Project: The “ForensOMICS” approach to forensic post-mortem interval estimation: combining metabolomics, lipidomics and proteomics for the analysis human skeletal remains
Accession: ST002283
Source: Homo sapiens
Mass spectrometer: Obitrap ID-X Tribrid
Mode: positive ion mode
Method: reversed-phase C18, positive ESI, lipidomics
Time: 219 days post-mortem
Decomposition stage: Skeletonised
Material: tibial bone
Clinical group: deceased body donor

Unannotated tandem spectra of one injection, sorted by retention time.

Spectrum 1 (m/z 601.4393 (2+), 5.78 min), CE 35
ion 113.6049: 6
ion 120.5045: 6
ion 121.1635: 5
ion 125.2301: 5
ion 126.5695: 6
ion 133.0854: 36
ion 147.8403: 6
ion 149.7905: 7
ion 152.0672: 7
ion 169.5913: 8
ion 173.4598: 100
ion 177.1120: 10
ion 182.9287: 8
ion 184.1356: 7
ion 245.6370: 9
ion 258.0685: 8
ion 294.4348: 9
ion 331.7403: 8
ion 335.2723: 8
ion 391.0533: 8
ion 416.2596: 15
ion 417.2602: 9
ion 442.6136: 8
ion 585.4464: 10
ion 1143.4236: 10

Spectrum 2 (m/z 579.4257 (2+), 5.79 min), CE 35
ion 117.0907: 14
ion 127.1991: 8
ion 128.7627: 8
ion 133.0856: 30
ion 155.1106: 9
ion 170.7964: 8
ion 173.4568: 100
ion 173.4663: 57
ion 177.1116: 16
ion 187.5075: 10
ion 221.1378: 12
ion 250.3742: 11
ion 263.0450: 10
ion 282.1352: 14
ion 282.2781: 17
ion 299.3043: 16
ion 309.1892: 14
ion 325.3208: 15
ion 340.4152: 10
ion 377.5892: 12
ion 418.5584: 12
ion 421.9747: 11
ion 535.5186: 69
ion 568.3770: 14
ion 586.4636: 14

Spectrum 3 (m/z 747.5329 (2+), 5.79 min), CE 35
ion 133.0855: 62
ion 134.0890: 13
ion 154.0651: 8
ion 173.4635: 100
ion 177.1116: 24
ion 221.1383: 11
ion 275.8745: 8
ion 326.0068: 9
ion 326.2338: 10
ion 479.3095: 9
ion 731.5391: 12
ion 749.0366: 10
ion 903.9192: 9
ion 1258.9144: 11

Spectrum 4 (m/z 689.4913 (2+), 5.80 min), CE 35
ion 133.0808: 3
ion 133.0855: 23
ion 151.6203: 3
ion 165.6627: 3
ion 173.4577: 32
ion 173.4668: 9
ion 177.1114: 5
ion 179.7336: 3
ion 181.4570: 3
ion 184.0728: 100
ion 185.0762: 14
ion 196.1541: 3
ion 202.4711: 4
ion 216.3965: 3
ion 223.4915: 4
ion 323.0936: 3
ion 379.6246: 4
ion 548.4740: 7
ion 549.4773: 38
ion 550.4764: 4
ion 591.0569: 5
ion 691.4614: 5
ion 691.5199: 5
ion 934.0838: 4
ion 984.4698: 5
ion 999.1231: 4
ion 1003.7543: 4
ion 1074.1995: 4

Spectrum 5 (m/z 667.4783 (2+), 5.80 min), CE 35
ion 118.7784: 12
ion 122.5453: 12
ion 133.0857: 29
ion 134.0889: 19
ion 145.7003: 17
ion 154.6721: 19
ion 159.1680: 18
ion 170.5518: 16
ion 173.4560: 100
ion 173.4656: 95
ion 174.0038: 20
ion 177.1116: 31
ion 178.0331: 16
ion 194.1237: 15
ion 195.9409: 17
ion 234.3047: 16
ion 288.8953: 19
ion 363.8877: 18
ion 606.4487: 24
ion 1094.3358: 22
ion 1174.1952: 20
ion 1328.7284: 22

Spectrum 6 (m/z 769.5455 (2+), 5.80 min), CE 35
ion 133.0856: 80
ion 133.2665: 9
ion 141.3052: 10
ion 168.6526: 9
ion 173.4573: 100
ion 173.4667: 37
ion 174.1657: 9
ion 176.8899: 10
ion 177.1116: 34
ion 221.1376: 38
ion 266.4098: 12
ion 314.8953: 13
ion 341.3391: 14
ion 350.2568: 11
ion 446.5244: 14
ion 1290.0930: 16

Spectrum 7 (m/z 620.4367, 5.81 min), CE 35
ion 87.0439: 11
ion 89.0594: 31
ion 104.9549: 10
ion 133.0858: 18
ion 165.0908: 15
ion 187.0209: 11
ion 215.2356: 10
ion 227.1999: 19
ion 233.1900: 16
ion 277.2167: 27
ion 286.2691: 9
ion 491.2813: 12
ion 603.4078: 32
ion 605.5266: 11
ion 620.4401: 100

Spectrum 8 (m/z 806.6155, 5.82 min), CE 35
ion 89.0597: 6
ion 90.9327: 4
ion 92.0375: 4
ion 124.9992: 6
ion 129.0759: 6
ion 133.0851: 7
ion 144.0445: 6
ion 148.0656: 6
ion 184.0729: 100
ion 197.7903: 7
ion 203.2601: 10
ion 234.9992: 10
ion 281.8696: 8
ion 320.3922: 8
ion 530.6977: 8
ion 707.5997: 9
ion 744.4474: 8

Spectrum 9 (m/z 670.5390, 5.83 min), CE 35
ion 81.0697: 25
ion 89.0595: 53
ion 95.0854: 29
ion 106.0494: 47
ion 133.0857: 36
ion 145.0604: 69
ion 249.0896: 25
ion 280.2627: 43
ion 283.2619: 46
ion 308.2576: 100
ion 326.2681: 36
ion 348.9023: 31
ion 395.2891: 32
ion 413.3004: 34
ion 482.8004: 29
ion 615.7113: 26
ion 635.4983: 97
ion 643.7931: 32

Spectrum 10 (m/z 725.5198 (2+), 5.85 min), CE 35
ion 131.0698: 7
ion 133.0855: 100
ion 173.4550: 17
ion 173.4642: 51
ion 175.0959: 9
ion 177.1118: 49
ion 199.1246: 7
ion 221.1380: 15
ion 243.1507: 7
ion 283.1750: 8
ion 309.1900: 13
ion 341.3413: 11
ion 385.3689: 12
ion 397.2446: 8
ion 469.9884: 7
ion 717.0023: 9
ion 717.1655: 6
ion 717.5061: 17
ion 725.5199: 23
ion 855.5089: 6
ion 961.5931: 12
ion 1004.6195: 7
ion 1005.6138: 6
ion 1080.7872: 8
ion 1124.8237: 10
ion 1169.8522: 8
ion 1212.8621: 8
ion 1257.9034: 6

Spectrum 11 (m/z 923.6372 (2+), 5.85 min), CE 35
ion 156.9417: 7
ion 170.3239: 8
ion 171.0987: 8
ion 173.4605: 100
ion 177.1113: 16
ion 259.1340: 8
ion 270.9407: 11
ion 281.3876: 9
ion 317.9705: 13
ion 565.7071: 9
ion 1275.0852: 12
ion 1436.3325: 11
ion 1444.3982: 12
ion 1614.6638: 10

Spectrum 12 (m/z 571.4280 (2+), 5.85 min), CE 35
ion 107.3274: 6
ion 113.8981: 6
ion 117.0904: 11
ion 133.0854: 76
ion 134.0889: 15
ion 152.6413: 9
ion 171.8653: 8
ion 173.4540: 24
ion 173.4635: 100
ion 177.1116: 31
ion 178.1151: 15
ion 243.6530: 11
ion 371.2272: 18
ion 372.2313: 12
ion 421.3419: 11
ion 555.4359: 46
ion 573.3620: 17
ion 916.8742: 12

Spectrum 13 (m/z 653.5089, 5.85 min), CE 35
ion 106.0497: 39
ion 145.0603: 62
ion 162.0914: 32
ion 169.7898: 40
ion 199.7632: 32
ion 210.1848: 47
ion 259.1670: 32
ion 280.2627: 55
ion 296.1164: 31
ion 308.2573: 100
ion 326.2688: 44
ion 328.2475: 46
ion 341.7057: 35
ion 347.3189: 32
ion 395.2901: 70
ion 398.7672: 39
ion 415.8269: 36
ion 590.4831: 54
ion 635.4980: 58

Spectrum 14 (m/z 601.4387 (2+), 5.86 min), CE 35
ion 121.1620: 11
ion 128.9265: 11
ion 131.4264: 11
ion 133.0854: 70
ion 142.6010: 12
ion 147.3424: 22
ion 147.3514: 29
ion 147.3616: 43
ion 147.3715: 21
ion 147.3804: 12
ion 147.4262: 11
ion 148.3504: 11
ion 173.4595: 100
ion 177.1116: 30
ion 203.2683: 14
ion 221.2353: 14
ion 242.0119: 13
ion 284.0431: 13
ion 341.2295: 14
ion 417.2579: 20
ion 623.8925: 19
ion 643.0664: 18
ion 812.4810: 14
ion 831.2460: 15
ion 890.6481: 17
ion 964.8420: 17
ion 1016.0363: 15
ion 1032.2799: 15

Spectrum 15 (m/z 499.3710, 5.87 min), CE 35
ion 89.0596: 50
ion 101.9485: 39
ion 105.0697: 49
ion 133.0858: 100
ion 142.9584: 38
ion 168.8127: 39
ion 213.8291: 44
ion 259.0805: 41
ion 343.8556: 54
ion 422.4251: 43
ion 499.3776: 51

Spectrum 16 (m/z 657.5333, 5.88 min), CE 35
ion 87.0440: 58
ion 87.0992: 39
ion 89.0595: 100
ion 96.8737: 34
ion 133.0857: 78
ion 134.1744: 31
ion 140.0169: 32
ion 142.0158: 38
ion 142.1609: 32
ion 177.1116: 48
ion 239.8821: 42
ion 281.2307: 33
ion 343.9658: 35
ion 431.1599: 38
ion 600.9684: 42

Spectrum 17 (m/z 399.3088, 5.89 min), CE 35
ion 72.0146: 16
ion 108.9625: 16
ion 113.0718: 18
ion 244.8360: 16
ion 392.0316: 16
ion 399.3080: 100

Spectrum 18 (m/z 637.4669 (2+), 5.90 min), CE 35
ion 119.5508: 8
ion 119.9603: 9
ion 124.5805: 9
ion 131.8807: 9
ion 133.0854: 29
ion 135.3348: 9
ion 138.2682: 9
ion 173.4551: 38
ion 173.4643: 100
ion 174.2733: 10
ion 178.7097: 10
ion 274.7362: 12
ion 299.0608: 17
ion 299.9224: 13
ion 386.2388: 14
ion 451.2928: 13
ion 515.3673: 12
ion 520.8569: 13
ion 588.7735: 14
ion 639.5795: 37
ion 762.5228: 13
ion 812.0304: 15
ion 854.4976: 12

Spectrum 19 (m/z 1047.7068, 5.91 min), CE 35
ion 102.0839: 5
ion 120.0805: 22
ion 134.8468: 7
ion 207.1125: 11
ion 223.8283: 9
ion 250.8548: 9
ion 300.1327: 12
ion 315.3549: 10
ion 325.7090: 10
ion 331.4012: 12
ion 356.4250: 11
ion 417.2107: 14
ion 449.7072: 10
ion 520.0704: 13
ion 547.2477: 11
ion 564.2814: 30
ion 582.2909: 100
ion 637.0057: 9
ion 655.3071: 12

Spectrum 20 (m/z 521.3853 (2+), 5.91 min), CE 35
ion 101.1706: 10
ion 104.6495: 9
ion 105.0696: 15
ion 108.7070: 9
ion 110.2335: 9
ion 110.3547: 11
ion 112.2054: 9
ion 112.8000: 10
ion 113.1873: 11
ion 121.8722: 9
ion 131.9995: 10
ion 133.0858: 22
ion 141.8234: 14
ion 147.5820: 12
ion 155.9070: 11
ion 163.8156: 14
ion 173.4607: 100
ion 180.8961: 14
ion 196.8624: 13
ion 215.5801: 13
ion 331.2169: 16
ion 370.9602: 15
ion 420.2484: 18

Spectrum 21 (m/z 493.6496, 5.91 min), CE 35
ion 75.8846: 39
ion 89.0594: 100
ion 131.1101: 32
ion 133.0857: 43
ion 169.9905: 38
ion 173.2091: 42
ion 177.1122: 37
ion 296.2555: 37
ion 332.0906: 36
ion 423.7903: 37
ion 488.2603: 37

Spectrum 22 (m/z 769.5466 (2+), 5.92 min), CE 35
ion 133.0855: 92
ion 134.1269: 5
ion 144.5173: 6
ion 173.4622: 100
ion 177.1116: 40
ion 181.4383: 7
ion 199.1254: 9
ion 221.1380: 22
ion 309.1895: 13
ion 341.3421: 18
ion 349.8562: 8
ion 353.2180: 10
ion 385.3668: 15
ion 397.2389: 8
ion 398.8912: 7
ion 400.3249: 7
ion 549.9921: 8
ion 761.0344: 12
ion 761.5334: 13
ion 769.5494: 21
ion 1004.6112: 10
ion 1020.3137: 8
ion 1169.8534: 13
ion 1257.9143: 10
ion 1301.9258: 8
ion 1377.3522: 10

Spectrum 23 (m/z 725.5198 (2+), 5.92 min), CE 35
ion 133.0855: 65
ion 134.0890: 9
ion 173.4611: 100
ion 177.1119: 35
ion 178.1156: 11
ion 199.1626: 8
ion 219.1223: 8
ion 221.1381: 17
ion 221.6388: 8
ion 309.6467: 8
ion 320.1618: 8
ion 338.7756: 8
ion 342.3450: 9
ion 353.1958: 8
ion 366.2044: 9
ion 385.3674: 9
ion 412.2112: 9
ion 466.3239: 8
ion 538.8267: 10
ion 592.3719: 8
ion 606.4672: 9
ion 607.4774: 8
ion 673.9209: 8
ion 727.5309: 10
ion 893.8880: 9
ion 978.7505: 9
ion 1006.6242: 11
ion 1231.1622: 9

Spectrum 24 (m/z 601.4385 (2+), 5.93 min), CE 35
ion 118.4440: 6
ion 119.5300: 6
ion 119.9763: 6
ion 125.8862: 7
ion 133.0856: 47
ion 134.0896: 7
ion 134.1535: 7
ion 135.4738: 8
ion 136.1467: 6
ion 136.4196: 7
ion 159.2571: 8
ion 164.2683: 8
ion 173.4605: 100
ion 176.8428: 7
ion 177.1115: 22
ion 183.1926: 8
ion 186.6387: 9
ion 221.6386: 9
ion 225.0432: 9
ion 250.2525: 9
ion 259.1340: 8
ion 308.1606: 9
ion 326.2686: 25
ion 327.2717: 35
ion 379.5188: 9
ion 410.1996: 10
ion 585.4438: 19
ion 1130.8948: 10

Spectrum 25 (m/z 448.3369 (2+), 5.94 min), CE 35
ion 97.4485: 10
ion 104.6133: 9
ion 112.2171: 11
ion 133.0855: 52
ion 140.6499: 12
ion 155.5834: 14
ion 173.4545: 21
ion 173.4635: 100
ion 177.1115: 18
ion 193.8128: 13
ion 205.8981: 16
ion 214.4569: 16
ion 234.1509: 15
ion 302.2659: 15
ion 340.2090: 23
ion 361.3847: 15
ion 380.8432: 17
ion 703.7073: 19
ion 772.7867: 18

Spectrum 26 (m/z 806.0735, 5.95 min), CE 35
ion 89.0593: 83
ion 133.0857: 62
ion 184.0730: 55
ion 245.1858: 65
ion 279.1900: 38
ion 326.2272: 49
ion 333.8690: 43
ion 352.9749: 37
ion 358.2700: 38
ion 404.1176: 40
ion 425.7019: 42
ion 489.4412: 73
ion 517.4376: 100
ion 619.3267: 41
ion 648.5319: 50
ion 670.2299: 44
ion 761.6182: 42

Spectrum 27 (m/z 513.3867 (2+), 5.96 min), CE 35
ion 131.0698: 7
ion 131.1932: 5
ion 133.0854: 100
ion 134.0889: 8
ion 170.2462: 5
ion 173.4604: 76
ion 177.1116: 52
ion 178.5079: 6
ion 182.8694: 5
ion 188.3168: 5
ion 189.4773: 6
ion 196.9281: 6
ion 199.1250: 8
ion 209.1437: 6
ion 221.1379: 17
ion 235.6001: 6
ion 243.4549: 6
ion 283.1756: 7
ion 286.2137: 6
ion 327.2007: 41
ion 328.2043: 45
ion 384.2354: 17
ion 496.3911: 36
ion 546.0358: 7
ion 548.3343: 7
ion 591.3582: 7
ion 635.3831: 7
ion 652.4107: 7

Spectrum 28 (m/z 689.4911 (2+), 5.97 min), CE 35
ion 124.9997: 5
ion 125.1322: 2
ion 133.0854: 21
ion 134.0889: 5
ion 136.6615: 2
ion 147.0168: 3
ion 148.1990: 3
ion 151.6262: 3
ion 172.9227: 3
ion 173.4556: 17
ion 173.4650: 25
ion 173.5319: 3
ion 177.1116: 8
ion 184.0728: 100
ion 185.0764: 8
ion 197.8738: 4
ion 221.1374: 4
ion 238.0830: 3
ion 240.7440: 3
ion 501.5648: 4
ion 691.5242: 5
ion 1052.5980: 4

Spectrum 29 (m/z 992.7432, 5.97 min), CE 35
ion 99.8866: 44
ion 115.9461: 46
ion 123.1091: 60
ion 146.1455: 58
ion 200.9490: 75
ion 203.0658: 71
ion 228.1443: 75
ion 307.2456: 87
ion 435.0637: 76
ion 483.0718: 85
ion 638.2343: 100
ion 687.5856: 87
ion 938.2747: 92

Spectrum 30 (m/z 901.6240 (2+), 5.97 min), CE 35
ion 173.4594: 100
ion 177.1122: 10
ion 183.2987: 9
ion 183.9559: 9
ion 185.4776: 9
ion 229.3069: 8
ion 277.0563: 10
ion 300.3176: 10
ion 368.1117: 10
ion 390.0469: 10
ion 484.9705: 10
ion 646.0156: 10
ion 1322.3834: 13
ion 1407.8328: 12
ion 1479.9105: 12

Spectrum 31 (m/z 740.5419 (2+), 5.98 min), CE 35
ion 173.4603: 21
ion 327.2887: 3
ion 551.4524: 3
ion 551.5019: 100
ion 1434.0170: 2

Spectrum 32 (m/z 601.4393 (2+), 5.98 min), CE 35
ion 133.0855: 72
ion 147.3402: 15
ion 147.3500: 19
ion 147.3596: 46
ion 147.3701: 16
ion 147.3795: 14
ion 147.3890: 14
ion 156.5484: 13
ion 173.4586: 100
ion 177.1117: 36
ion 213.9798: 14
ion 214.9667: 14
ion 221.1379: 26
ion 250.8482: 15
ion 294.4807: 15
ion 295.3098: 17
ion 326.2679: 27
ion 327.2705: 29
ion 359.8326: 16
ion 363.0416: 16
ion 367.3358: 24
ion 416.2548: 15
ion 592.3934: 16
ion 603.5395: 18
ion 603.5884: 23
ion 717.5869: 15
ion 727.9432: 14
ion 735.5604: 18

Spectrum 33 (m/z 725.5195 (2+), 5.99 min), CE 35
ion 124.0803: 9
ion 131.0698: 9
ion 133.0854: 100
ion 173.4601: 83
ion 177.1117: 45
ion 178.1144: 8
ion 199.1247: 8
ion 221.1376: 36
ion 229.6515: 10
ion 265.1645: 9
ion 309.1902: 12
ion 319.0255: 7
ion 341.3400: 15
ion 353.2157: 11
ion 385.3667: 11
ion 449.4294: 6
ion 565.3117: 7
ion 717.5081: 17
ion 725.5197: 13
ion 785.0413: 7
ion 872.5443: 8
ion 873.5486: 8
ion 916.5675: 12
ion 960.5852: 8
ion 1092.6730: 9
ion 1124.8262: 8
ion 1212.8767: 8
ion 1301.9232: 9

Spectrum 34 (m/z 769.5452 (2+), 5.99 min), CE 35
ion 131.0697: 8
ion 133.0854: 100
ion 173.4556: 28
ion 173.4653: 32
ion 175.0961: 8
ion 177.1117: 50
ion 199.1245: 13
ion 221.1376: 29
ion 243.1507: 8
ion 265.1639: 14
ion 341.3414: 12
ion 353.2158: 9
ion 385.3676: 11
ion 552.5052: 8
ion 670.5126: 8
ion 761.5302: 13
ion 769.5478: 21
ion 872.5410: 7
ion 916.5676: 7
ion 960.5936: 7
ion 1036.7681: 8
ion 1048.6407: 9
ion 1124.8322: 6
ion 1136.6978: 7
ion 1168.8485: 7
ion 1169.8477: 6
ion 1257.9043: 8
ion 1301.9287: 11

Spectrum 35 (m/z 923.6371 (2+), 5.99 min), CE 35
ion 173.4625: 100
ion 177.1123: 20
ion 179.3394: 12
ion 179.6797: 13
ion 214.7668: 12
ion 214.7800: 12
ion 231.3405: 13
ion 282.2909: 14
ion 369.4313: 16
ion 532.1594: 15
ion 784.6378: 16
ion 1025.1793: 15
ion 1249.4579: 17

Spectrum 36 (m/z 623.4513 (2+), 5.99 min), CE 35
ion 113.6811: 5
ion 133.0856: 27
ion 155.0550: 7
ion 161.0417: 7
ion 173.4584: 100
ion 177.1115: 12
ion 221.1381: 8
ion 270.5700: 8
ion 283.6523: 11
ion 436.4347: 9
ion 497.8216: 11
ion 571.0005: 11
ion 646.1549: 9
ion 737.4748: 9
ion 1056.4064: 9
ion 1167.7148: 10

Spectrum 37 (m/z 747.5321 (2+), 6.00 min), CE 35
ion 128.4224: 5
ion 173.4627: 100
ion 183.0180: 7
ion 183.1928: 8
ion 186.8218: 7
ion 267.9798: 7
ion 464.8152: 8
ion 467.4798: 8
ion 481.5567: 10
ion 560.8866: 10
ion 691.1895: 8

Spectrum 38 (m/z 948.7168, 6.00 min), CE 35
ion 97.8990: 30
ion 120.1241: 34
ion 133.0854: 100
ion 239.2861: 51
ion 464.1374: 58
ion 478.4611: 53
ion 595.0847: 60
ion 932.6967: 69

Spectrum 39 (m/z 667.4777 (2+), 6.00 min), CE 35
ion 131.8355: 17
ion 133.0854: 61
ion 147.3550: 49
ion 147.3654: 40
ion 147.3746: 26
ion 147.3843: 15
ion 159.7255: 15
ion 173.4587: 100
ion 177.1118: 22
ion 190.4715: 16
ion 195.3395: 13
ion 211.6433: 13
ion 252.1589: 13
ion 255.1405: 15
ion 275.3155: 17
ion 313.4816: 14
ion 354.4066: 14
ion 360.8876: 13
ion 369.3522: 13
ion 377.4186: 14
ion 410.2959: 18
ion 582.6208: 18
ion 605.2390: 16
ion 620.7473: 18
ion 669.4145: 35
ion 669.5587: 18
ion 803.0626: 19
ion 873.5439: 17

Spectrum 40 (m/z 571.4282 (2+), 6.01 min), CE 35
ion 130.4756: 6
ion 133.0856: 60
ion 134.0887: 11
ion 148.9348: 7
ion 149.6665: 7
ion 158.1957: 7
ion 172.1449: 7
ion 173.4607: 100
ion 175.4156: 7
ion 177.1117: 34
ion 178.2624: 7
ion 221.1377: 13
ion 237.0667: 7
ion 243.3073: 7
ion 276.6865: 8
ion 280.5800: 8
ion 327.2018: 8
ion 371.2267: 13
ion 372.2303: 9
ion 373.2333: 16
ion 383.5016: 7
ion 554.3456: 11
ion 555.4362: 24
ion 573.3615: 23
ion 573.5347: 14
ion 577.5018: 8
ion 868.4324: 10
ion 946.6969: 8

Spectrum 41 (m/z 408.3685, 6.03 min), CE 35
ion 89.0593: 74
ion 97.0487: 38
ion 97.8699: 39
ion 126.9793: 30
ion 130.0748: 37
ion 195.1221: 100
ion 196.1252: 35
ion 232.8960: 32
ion 287.7516: 31

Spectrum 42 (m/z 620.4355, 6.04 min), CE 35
ion 89.0593: 28
ion 115.9072: 7
ion 121.0645: 9
ion 130.9171: 7
ion 131.0700: 9
ion 133.0855: 28
ion 145.9330: 7
ion 147.0797: 11
ion 177.1117: 15
ion 227.2004: 17
ion 233.1896: 12
ion 277.2158: 30
ion 321.2418: 7
ion 367.7878: 6
ion 491.2863: 7
ion 603.4094: 24
ion 620.4396: 100

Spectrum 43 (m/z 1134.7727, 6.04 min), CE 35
ion 123.0147: 3
ion 364.0962: 5
ion 438.0164: 5
ion 459.7136: 5
ion 802.3191: 5
ion 912.9291: 5
ion 941.6923: 6
ion 987.7059: 9
ion 1090.7334: 5
ion 1134.7714: 100

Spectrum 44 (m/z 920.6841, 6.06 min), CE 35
ion 102.0467: 35
ion 133.0852: 100
ion 152.1445: 46
ion 173.0361: 51
ion 177.1115: 68
ion 286.1035: 63
ion 371.0492: 62

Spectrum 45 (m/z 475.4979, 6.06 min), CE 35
ion 84.0947: 2
ion 315.3010: 2
ion 458.5085: 2
ion 475.4978: 100

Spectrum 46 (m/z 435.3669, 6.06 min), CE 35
ion 83.0851: 100
ion 108.9366: 41
ion 151.9121: 42
ion 169.0864: 59
ion 212.0243: 49
ion 234.7367: 46
ion 274.0920: 52
ion 306.9359: 48
ion 340.0730: 48
ion 352.7752: 45
ion 394.8166: 45
ion 411.2111: 52
ion 428.8805: 46

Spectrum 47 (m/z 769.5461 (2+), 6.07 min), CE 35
ion 133.0854: 100
ion 134.0888: 6
ion 147.3588: 11
ion 147.3678: 6
ion 173.4595: 25
ion 175.0963: 8
ion 177.1116: 40
ion 199.1246: 11
ion 221.1378: 27
ion 251.6638: 6
ion 265.1641: 6
ion 309.1892: 8
ion 341.3409: 18
ion 385.3677: 10
ion 670.5115: 15
ion 761.0294: 7
ion 761.5361: 14
ion 872.5396: 7
ion 916.5645: 8
ion 960.5917: 6
ion 992.7424: 6
ion 1092.6677: 6
ion 1212.8654: 7
ion 1213.8827: 10
ion 1256.8969: 7
ion 1257.8997: 6
ion 1301.9215: 7
ion 1344.9545: 7

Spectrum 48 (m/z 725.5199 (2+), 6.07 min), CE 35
ion 126.1469: 5
ion 133.0855: 58
ion 134.0890: 9
ion 150.0241: 5
ion 151.5078: 6
ion 173.4622: 100
ion 177.1116: 29
ion 191.2916: 6
ion 198.8944: 7
ion 211.9601: 8
ion 217.5593: 7
ion 222.4505: 7
ion 332.1298: 8
ion 426.7409: 9
ion 502.2270: 9
ion 636.9366: 8
ion 1131.3345: 9
ion 1249.5243: 11

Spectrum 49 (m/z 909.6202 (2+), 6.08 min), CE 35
ion 173.4596: 100
ion 180.5744: 8
ion 286.3936: 8
ion 624.7087: 11
ion 690.4686: 10
ion 793.2250: 9
ion 921.2302: 9
ion 944.5056: 10

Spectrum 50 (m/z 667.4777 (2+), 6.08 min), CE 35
ion 128.3655: 7
ion 131.0700: 10
ion 133.0545: 8
ion 133.0854: 98
ion 150.9883: 8
ion 152.1281: 8
ion 157.1961: 8
ion 162.3642: 8
ion 169.3497: 8
ion 173.4580: 100
ion 173.4673: 19
ion 177.1117: 31
ion 184.6166: 9
ion 214.8128: 11
ion 221.1377: 41
ion 229.6508: 13
ion 243.1515: 12
ion 315.7793: 12
ion 326.2398: 10
ion 357.3369: 11
ion 547.3378: 17
ion 1111.6565: 13

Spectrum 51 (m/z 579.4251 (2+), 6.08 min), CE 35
ion 108.4718: 5
ion 113.5116: 5
ion 114.6329: 5
ion 115.9839: 6
ion 127.1461: 5
ion 127.5326: 5
ion 131.5633: 6
ion 133.0854: 71
ion 136.3529: 7
ion 136.6512: 6
ion 142.2154: 6
ion 173.4612: 100
ion 177.1117: 47
ion 195.8040: 9
ion 199.1248: 14
ion 206.2178: 7
ion 221.1377: 19
ion 232.3073: 7
ion 270.3409: 8
ion 312.9131: 8
ion 313.3078: 8
ion 313.6663: 9
ion 635.3842: 10
ion 696.4374: 10
ion 736.7006: 9
ion 1118.0354: 11
